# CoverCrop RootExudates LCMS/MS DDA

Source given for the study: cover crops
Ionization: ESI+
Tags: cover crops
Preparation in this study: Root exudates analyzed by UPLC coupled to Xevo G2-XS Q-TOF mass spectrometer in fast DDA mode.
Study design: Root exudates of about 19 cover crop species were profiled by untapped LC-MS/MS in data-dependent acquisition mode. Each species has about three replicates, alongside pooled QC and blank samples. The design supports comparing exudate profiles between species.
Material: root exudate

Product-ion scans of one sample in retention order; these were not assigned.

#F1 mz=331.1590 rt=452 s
105.070 : 100; 159.116 : 58; 206.096 : 41; 314.290 : 34; 175.077 : 33; 133.105 : 31; 249.057 : 29; 205.179 : 27; 210.157 : 27; 183.127 : 26; 272.178 : 26; 143.087 : 25; 163.113 : 23; 206.122 : 23; 177.093 : 22; 214.167 : 22; 260.133 : 22; 262.178 : 22; 220.917 : 21; 125.063 : 20; 191.145 : 20; 193.122 : 20

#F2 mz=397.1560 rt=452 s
110.035 : 100; 211.094 : 38; 210.088 : 31; 357.169 : 30; 209.078 : 25; 123.039 : 20; 123.047 : 10; 379.210 : 7; 357.203 : 7; 380.305 : 5; 202.172 : 4; 91.053 : 4; 131.094 : 4; 251.112 : 4; 254.087 : 4; 256.234 : 4; 383.298 : 4; 353.197 : 4; 143.084 : 4; 149.096 : 4; 362.235 : 4; 275.128 : 3

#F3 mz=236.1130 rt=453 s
221.121 : 100; 222.135 : 9; 206.098 : 7; 207.127 : 6; 207.105 : 5; 222.123 : 5; 163.068 : 4; 220.116 : 4; 121.102 : 3; 236.117 : 3; 194.105 : 3; 208.127 : 3

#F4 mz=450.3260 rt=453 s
238.253 : 100; 156.176 : 45; 286.184 : 10; 241.112 : 10; 239.254 : 8; 227.113 : 7; 336.124 : 6; 369.255 : 6; 317.176 : 6; 409.244 : 5; 253.097 : 5; 191.068 : 5; 147.123 : 4; 409.203 : 4; 450.322 : 4; 112.107 : 4; 409.160 : 4; 255.135 : 4; 282.254 : 4; 286.239 : 4; 224.105 : 4; 404.211 : 4

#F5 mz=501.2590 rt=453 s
338.202 : 100; 459.241 : 83; 338.216 : 81; 251.090 : 75; 461.205 : 74; 337.226 : 61; 217.124 : 61; 415.103 : 53; 172.078 : 52; 279.117 : 51; 387.183 : 48; 307.161 : 44; 114.097 : 43; 205.117 : 39; 313.187 : 38; 165.138 : 37; 263.134 : 37; 189.931 : 36; 471.291 : 33; 457.219 : 32; 156.107 : 32; 267.126 : 31

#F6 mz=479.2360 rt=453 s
316.232 : 100; 316.197 : 65; 235.136 : 64; 316.182 : 51; 83.089 : 47; 383.223 : 44; 316.240 : 44; 336.228 : 42; 248.093 : 40; 126.030 : 38; 270.189 : 38; 267.133 : 36; 249.117 : 32; 419.310 : 32; 258.112 : 32; 149.100 : 32; 390.172 : 31; 146.112 : 30; 219.149 : 29; 439.214 : 28; 99.049 : 27; 201.066 : 27

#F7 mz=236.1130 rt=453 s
221.121 : 100; 222.122 : 13; 220.115 : 11; 206.097 : 9; 234.127 : 6; 220.108 : 6; 166.076 : 5; 208.115 : 4; 221.098 : 4; 222.135 : 4; 119.082 : 4; 161.132 : 4

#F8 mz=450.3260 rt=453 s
238.252 : 100; 156.175 : 32; 239.264 : 22; 390.221 : 18; 432.276 : 18; 286.194 : 16; 249.159 : 14; 251.143 : 14; 344.202 : 13; 335.231 : 13; 406.255 : 13; 409.183 : 13; 433.327 : 13; 391.215 : 13; 281.118 : 12; 368.241 : 12; 222.136 : 12; 432.240 : 12; 166.130 : 12; 163.154 : 12; 414.263 : 11; 368.103 : 11

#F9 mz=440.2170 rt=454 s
131.086 : 100; 93.071 : 52; 149.102 : 52; 276.200 : 44; 131.096 : 32; 121.111 : 30; 132.099 : 27; 149.093 : 27; 399.172 : 25; 276.214 : 25; 121.101 : 24; 135.082 : 19; 242.161 : 17; 193.089 : 16; 77.039 : 14; 122.108 : 14; 276.227 : 14; 277.209 : 13; 276.131 : 13; 357.204 : 12; 277.234 : 12; 398.207 : 12

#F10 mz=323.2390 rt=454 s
159.150 : 100; 118.117 : 84; 138.129 : 68; 133.105 : 63; 306.162 : 59; 96.082 : 56; 98.103 : 51; 235.216 : 49; 180.152 : 48; 237.155 : 44; 254.186 : 41; 265.181 : 41; 282.148 : 40; 83.093 : 38; 136.116 : 37; 245.134 : 37; 172.083 : 36; 159.120 : 34; 166.158 : 34; 218.193 : 31; 123.119 : 28; 155.015 : 27

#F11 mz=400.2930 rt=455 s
236.201 : 100; 161.133 : 15; 237.205 : 10; 201.165 : 8; 145.101 : 4; 93.071 : 3

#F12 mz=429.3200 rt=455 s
265.226 : 100; 166.122 : 44; 149.096 : 14; 266.230 : 9; 429.325 : 7; 266.216 : 6; 105.077 : 4; 84.045 : 4; 131.085 : 3; 121.100 : 3; 219.197 : 3

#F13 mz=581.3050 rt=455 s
470.724 : 100; 465.242 : 91; 246.201 : 83; 500.789 : 81; 395.073 : 79; 230.150 : 77; 334.249 : 74; 271.101 : 73; 418.268 : 73; 535.273 : 72; 217.162 : 65; 482.318 : 65; 149.026 : 63; 418.299 : 62; 172.057 : 57; 149.106 : 56; 171.121 : 56; 319.160 : 56; 348.198 : 56; 543.935 : 54; 425.193 : 53; 285.095 : 51

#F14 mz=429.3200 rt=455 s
265.228 : 100; 166.124 : 57; 266.233 : 13; 149.097 : 11; 167.129 : 8; 131.084 : 4

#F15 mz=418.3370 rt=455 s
254.249 : 100; 255.252 : 23; 254.216 : 12; 172.173 : 9; 216.072 : 4; 418.343 : 4; 221.122 : 4; 316.165 : 3; 133.107 : 3; 382.173 : 3

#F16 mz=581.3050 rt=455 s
573.308 : 100; 109.076 : 38; 465.237 : 33; 415.264 : 26; 149.022 : 24; 273.142 : 23; 149.096 : 22; 418.256 : 22; 563.256 : 22; 541.275 : 21; 420.184 : 20; 175.108 : 19; 507.613 : 19; 131.096 : 18; 84.052 : 18; 121.072 : 18; 495.305 : 16; 541.323 : 16; 416.229 : 16; 419.225 : 16; 232.171 : 16; 418.281 : 16

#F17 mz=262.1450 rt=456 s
124.038 : 100; 124.045 : 75; 138.054 : 51; 166.090 : 40; 192.103 : 24; 191.073 : 17; 246.129 : 16; 247.130 : 15; 232.113 : 12; 219.114 : 12; 220.107 : 9; 190.063 : 9; 152.070 : 9; 143.092 : 9; 166.098 : 9; 125.044 : 8; 206.116 : 7; 244.122 : 7; 105.070 : 7; 200.147 : 7; 109.068 : 7; 139.061 : 7

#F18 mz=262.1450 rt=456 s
124.042 : 100; 124.035 : 48; 192.103 : 45; 191.079 : 42; 247.134 : 39; 138.057 : 39; 138.051 : 33; 246.128 : 32; 135.110 : 29; 166.089 : 28; 218.094 : 26; 152.071 : 25; 98.960 : 24; 152.081 : 24; 115.053 : 21; 107.020 : 20; 190.074 : 20; 119.092 : 18; 139.061 : 17; 233.123 : 15; 248.145 : 15; 170.085 : 15

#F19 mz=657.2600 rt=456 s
348.172 : 100; 571.239 : 96; 367.140 : 81; 89.067 : 77; 562.627 : 54; 594.315 : 50; 463.266 : 48; 469.224 : 48; 471.174 : 48; 640.420 : 47; 82.068 : 46; 138.133 : 46; 622.311 : 44; 358.180 : 43; 430.208 : 42; 381.162 : 39; 411.147 : 39; 313.137 : 37; 395.299 : 37; 532.754 : 34; 571.268 : 34; 494.250 : 34

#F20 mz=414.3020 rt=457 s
250.216 : 100; 251.216 : 18; 133.101 : 9; 251.232 : 8; 205.130 : 7; 163.117 : 6; 93.070 : 6; 227.109 : 6; 250.181 : 6; 168.147 : 5; 153.084 : 5; 219.078 : 5; 333.117 : 5; 232.211 : 5; 133.108 : 4; 246.089 : 4; 279.165 : 4; 329.186 : 4; 135.077 : 3; 231.085 : 3; 203.153 : 3; 271.211 : 3

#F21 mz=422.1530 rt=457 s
211.059 : 100; 231.135 : 72; 258.184 : 70; 405.177 : 19; 231.151 : 17; 324.184 : 17; 259.204 : 14; 379.247 : 13; 335.145 : 13; 220.110 : 11; 369.267 : 11; 109.064 : 10; 134.096 : 10; 212.067 : 10; 381.204 : 9; 203.146 : 9; 168.070 : 8; 269.117 : 8; 404.281 : 8; 232.138 : 8; 93.069 : 8; 177.048 : 8

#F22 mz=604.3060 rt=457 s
395.074 : 100; 545.808 : 95; 321.173 : 90; 213.105 : 63; 206.007 : 55; 568.298 : 55; 132.088 : 47; 243.963 : 47; 243.133 : 46; 344.663 : 45; 398.209 : 45; 442.356 : 44; 362.684 : 43; 440.240 : 43; 322.190 : 42; 370.780 : 42; 277.106 : 41; 354.094 : 41; 122.107 : 40; 150.124 : 40; 541.247 : 39; 595.305 : 39

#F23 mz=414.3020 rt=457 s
250.219 : 100; 251.224 : 9; 149.103 : 8; 109.099 : 6; 197.140 : 6; 119.094 : 6; 93.077 : 6; 173.097 : 6; 233.114 : 5; 107.086 : 5; 164.054 : 5; 397.206 : 5; 373.207 : 5; 121.067 : 4; 375.202 : 4; 233.153 : 4; 410.067 : 4; 133.103 : 4; 217.146 : 4; 224.088 : 4; 251.237 : 4; 303.172 : 4

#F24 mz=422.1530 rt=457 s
211.058 : 100; 231.135 : 50; 211.070 : 35; 241.149 : 29; 231.149 : 28; 177.068 : 26; 247.128 : 23; 112.044 : 21; 268.113 : 21; 333.198 : 21; 259.189 : 19; 381.183 : 18; 109.106 : 18; 217.083 : 17; 376.215 : 15; 99.048 : 15; 177.104 : 15; 317.246 : 15; 363.217 : 15; 377.176 : 15; 382.212 : 15; 107.087 : 14

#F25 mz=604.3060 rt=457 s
519.777 : 100; 437.256 : 89; 385.213 : 73; 149.098 : 63; 293.153 : 63; 195.142 : 61; 278.143 : 58; 486.774 : 55; 590.007 : 55; 266.111 : 51; 442.328 : 51; 440.253 : 51; 383.167 : 50; 207.142 : 48; 445.771 : 47; 233.124 : 46; 310.076 : 46; 440.292 : 46; 443.242 : 46; 561.355 : 46; 575.300 : 46; 587.235 : 46

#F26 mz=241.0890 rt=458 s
167.077 : 100; 92.052 : 93; 226.057 : 85; 227.075 : 77; 129.073 : 43; 164.046 : 37; 91.055 : 35; 163.034 : 32; 143.087 : 25; 105.072 : 23; 199.139 : 22; 167.069 : 21; 109.103 : 20; 164.037 : 19; 199.049 : 18; 227.093 : 16; 156.093 : 16; 171.114 : 16; 95.083 : 16; 149.035 : 15; 185.140 : 15; 135.113 : 14

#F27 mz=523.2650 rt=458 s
340.332 : 100; 360.225 : 88; 360.255 : 86; 442.198 : 62; 357.206 : 59; 340.320 : 53; 275.132 : 45; 403.125 : 45; 483.320 : 45; 505.332 : 45; 506.391 : 45; 341.327 : 44; 484.193 : 44; 280.193 : 43; 480.256 : 43; 156.043 : 42; 237.120 : 42; 320.207 : 42; 483.299 : 40; 179.068 : 40; 322.327 : 39; 515.263 : 39

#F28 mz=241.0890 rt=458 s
167.073 : 100; 92.051 : 53; 163.034 : 52; 226.065 : 38; 227.078 : 35; 226.052 : 28; 200.052 : 16; 91.055 : 16; 226.072 : 14; 200.062 : 13; 105.070 : 11; 168.080 : 10; 227.059 : 9; 129.068 : 9; 95.088 : 9; 184.116 : 9; 109.100 : 9; 185.143 : 8; 199.044 : 8; 93.074 : 8; 164.044 : 7; 212.055 : 7

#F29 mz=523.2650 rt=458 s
523.259 : 100; 340.316 : 60; 359.244 : 46; 322.314 : 39; 446.169 : 34; 284.132 : 31; 407.191 : 31; 360.256 : 31; 209.130 : 27; 303.174 : 27; 341.299 : 25; 505.373 : 25; 477.285 : 23; 365.185 : 23; 320.157 : 22; 164.149 : 22; 217.156 : 20; 187.127 : 20; 295.132 : 19; 275.133 : 19; 419.144 : 18; 305.147 : 17

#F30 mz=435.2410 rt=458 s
290.127 : 100; 377.226 : 88; 420.209 : 80; 389.197 : 69; 253.082 : 67; 353.211 : 66; 272.195 : 65; 381.214 : 63; 224.235 : 60; 283.164 : 53; 373.250 : 53; 144.101 : 52; 361.188 : 49; 166.072 : 45; 293.142 : 43; 296.152 : 43; 333.132 : 43; 175.070 : 42; 208.095 : 42; 271.142 : 42; 298.152 : 42; 394.201 : 42
